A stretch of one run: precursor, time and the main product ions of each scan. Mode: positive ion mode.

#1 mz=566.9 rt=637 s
91.0:214 130.0:14 159.0:537 160.0:25 177.0:10 227.0:999 228.0:44 294.9:17 322.9:18 362.9:36 390.9:11

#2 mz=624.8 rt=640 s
91.0:14 130.0:22 159.0:56 216.9:67 218.9:22 227.0:113 352.9:15 394.0:22 476.0:25 478.0:38 540.0:103 558.0:32 622.0:999 623.0:155

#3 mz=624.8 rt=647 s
91.0:23 159.0:53 216.9:68 218.9:23 227.0:123 266.0:23 394.0:27 416.0:28 476.0:29 478.0:43 540.0:103 558.0:51 622.0:999 623.0:177

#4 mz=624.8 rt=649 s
159.0:35 216.9:62 218.9:16 227.0:106 352.0:16 394.0:20 416.0:20 476.0:24 478.0:47 540.0:107 558.0:37 621.9:18 622.0:999 623.0:174

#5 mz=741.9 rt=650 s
91.0:114 130.0:193 159.0:204 227.0:984 266.0:999 267.0:67 269.0:61 294.9:79 362.9:114 401.9:87 430.9:55

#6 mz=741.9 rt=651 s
91.0:96 130.0:192 159.0:284 198.0:139 201.0:56 227.0:808 266.0:999 267.0:54 362.9:65 401.9:59 420.8:78 430.9:69 469.9:61 741.5:78

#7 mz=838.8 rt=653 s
91.0:24 159.0:143 226.9:23 227.0:999 228.0:46 229.0:29 266.0:60 294.9:130 362.9:470 363.9:39 430.9:393 431.9:31 498.9:95 566.9:43

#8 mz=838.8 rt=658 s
91.0:61 130.0:29 159.0:138 216.9:18 227.0:999 228.0:25 266.0:47 294.9:112 362.9:359 363.9:27 430.9:274 498.9:57 566.9:36 634.9:21

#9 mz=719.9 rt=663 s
91.0:95 108.0:69 159.0:260 227.0:999 242.9:98 243.9:242 266.0:77 294.9:66 330.9:97 362.9:107 398.9:71 420.9:107 447.9:87 466.9:69

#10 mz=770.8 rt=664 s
91.0:76 130.0:11 159.0:162 216.9:14 227.0:999 228.0:41 266.0:69 294.9:76 362.9:221 430.9:134 431.9:12 498.9:26 768.1:11 770.7:17

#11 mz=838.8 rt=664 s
91.0:32 130.0:22 159.0:115 226.9:17 227.0:999 228.0:59 266.0:58 294.9:111 362.9:394 363.9:23 430.9:356 431.9:41 498.9:91 566.9:35

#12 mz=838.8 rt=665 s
91.0:33 159.0:147 227.0:999 228.0:20 266.0:41 294.9:127 362.9:408 363.9:36 430.9:281 431.9:18 498.9:63 566.9:45

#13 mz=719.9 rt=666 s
91.0:78 159.0:235 227.0:999 242.9:108 243.9:173 294.9:69 311.9:54 330.9:89 362.9:170 379.9:115 398.9:85 430.9:52 447.9:48 466.9:52

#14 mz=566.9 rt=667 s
91.0:208 130.0:18 159.0:529 160.0:12 227.0:999 228.0:36 294.9:16 362.9:29

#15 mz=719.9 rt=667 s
91.0:73 130.0:48 159.0:266 216.9:47 227.0:999 240.9:49 242.9:62 243.9:332 308.9:54 362.9:98 379.9:95 398.9:87 420.9:49 466.9:41

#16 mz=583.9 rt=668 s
91.0:139 107.0:85 108.0:125 130.0:60 159.0:534 174.9:50 176.0:72 227.0:999 240.9:68 242.9:98 243.9:288 308.9:54 348.9:49

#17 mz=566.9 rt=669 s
91.0:201 130.0:14 159.0:664 160.0:15 227.0:999 228.0:35 294.9:16 362.9:37

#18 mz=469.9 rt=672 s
91.0:211 130.0:999 131.0:63 159.0:192 198.0:298 226.9:94 266.0:254

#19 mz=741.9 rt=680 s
91.0:99 130.0:157 159.0:429 198.0:120 227.0:952 266.0:999 267.0:91 352.8:51 362.9:69 401.9:122 420.8:44 430.9:58 469.9:50 741.5:48

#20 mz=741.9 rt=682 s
91.0:95 130.0:213 159.0:243 198.0:130 201.0:61 227.0:999 228.0:43 266.0:894 268.0:47 294.9:72 362.9:173 401.9:184 469.9:58

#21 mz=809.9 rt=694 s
91.0:101 130.0:157 159.0:157 227.0:999 228.0:51 266.0:894 267.0:60 294.9:97 333.9:49 362.9:61 401.9:185 430.9:83 469.9:144 537.9:64

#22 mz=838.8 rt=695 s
91.0:36 159.0:141 227.0:999 228.0:28 266.0:85 294.9:109 362.9:439 363.9:28 430.9:370 431.9:25 498.9:79 499.9:15 566.9:29 634.9:14

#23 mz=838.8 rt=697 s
91.0:46 130.0:19 159.0:111 227.0:999 228.0:59 266.0:72 294.9:108 362.9:440 363.9:22 430.9:382 431.9:36 498.9:108 566.9:24 634.9:18

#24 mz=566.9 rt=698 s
91.0:191 130.0:24 159.0:620 198.0:10 227.0:999 228.0:47 294.9:21 362.9:35

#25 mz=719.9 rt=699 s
91.0:95 108.0:30 130.0:56 159.0:207 227.0:999 242.9:54 243.9:241 266.0:49 294.9:44 311.9:67 362.9:77 379.9:37 430.9:49 447.9:92

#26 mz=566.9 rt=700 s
91.0:200 130.0:18 159.0:609 160.0:16 227.0:999 228.0:37 294.9:14 362.9:32

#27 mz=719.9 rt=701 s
91.0:71 108.0:74 130.0:79 159.0:340 216.9:58 227.0:999 242.9:100 243.9:44 243.9:230 266.0:109 311.9:57 362.9:79 379.9:43 430.9:48

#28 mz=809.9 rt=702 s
91.0:79 130.0:148 159.0:219 198.0:51 226.9:45 227.0:999 266.0:769 267.0:93 294.9:42 334.0:62 362.9:191 401.9:250 430.9:147 469.9:215

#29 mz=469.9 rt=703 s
86.0:53 91.0:183 130.0:999 131.0:42 159.0:275 198.0:200 227.0:96 266.0:219

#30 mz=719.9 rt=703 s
91.0:143 130.0:48 159.0:328 176.0:39 227.0:999 242.9:51 243.9:354 266.0:123 294.9:38 311.9:73 362.9:151 379.9:66 398.9:43 447.9:91

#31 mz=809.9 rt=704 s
91.0:97 130.0:120 159.0:201 198.0:68 227.0:999 266.0:953 267.0:80 294.9:71 333.9:43 362.9:244 401.9:197 430.9:157 469.9:229 537.9:48

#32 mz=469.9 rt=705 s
86.0:46 91.0:274 130.0:999 159.0:297 198.0:234 199.0:71 227.0:106 266.0:230

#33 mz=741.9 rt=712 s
91.0:84 130.0:342 159.0:264 198.0:100 227.0:952 228.0:92 266.0:999 267.0:52 269.0:32 362.9:162 401.9:138 430.9:50 469.9:85 741.7:63

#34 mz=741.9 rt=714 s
91.0:87 130.0:214 159.0:279 198.0:213 227.0:936 266.0:999 267.0:67 294.9:96 334.0:53 362.9:133 401.9:126 430.9:45 469.9:98 741.5:41

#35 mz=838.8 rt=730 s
91.0:42 159.0:121 227.0:999 228.0:30 294.9:127 362.9:479 363.9:29 430.9:388 431.9:31 498.9:82 566.9:57 634.9:16 702.9:15

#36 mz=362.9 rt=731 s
91.0:999 92.0:13 159.0:821 160.0:16 161.0:12 184.9:11 227.0:359

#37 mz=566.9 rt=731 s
91.0:187 159.0:522 227.0:999 228.0:37 229.0:13 294.9:20 362.9:45 430.9:10

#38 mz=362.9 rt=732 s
91.0:999 159.0:711 160.0:35 227.0:327

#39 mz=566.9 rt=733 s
91.0:189 159.0:514 227.0:999 228.0:33 294.9:17 362.9:32

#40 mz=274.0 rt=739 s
85.0:940 103.0:272 146.9:235 158.9:999 174.9:762 176.9:986 186.9:313 192.9:941 195.0:710 210.9:747 214.9:288 222.9:387 232.9:638 250.9:858

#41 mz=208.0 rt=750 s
85.0:163 103.0:34 121.0:73 123.0:52 139.0:170 141.0:44 157.0:301 159.0:82 175.0:999 176.0:55 177.0:59 185.0:381 193.0:45 203.0:37

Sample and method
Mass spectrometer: impact
Sample: blank or medium control
Study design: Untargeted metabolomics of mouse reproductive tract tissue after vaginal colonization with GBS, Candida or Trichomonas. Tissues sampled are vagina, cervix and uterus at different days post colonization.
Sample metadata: method: C18 RP-UHPLC positive maXis Impact
Tags: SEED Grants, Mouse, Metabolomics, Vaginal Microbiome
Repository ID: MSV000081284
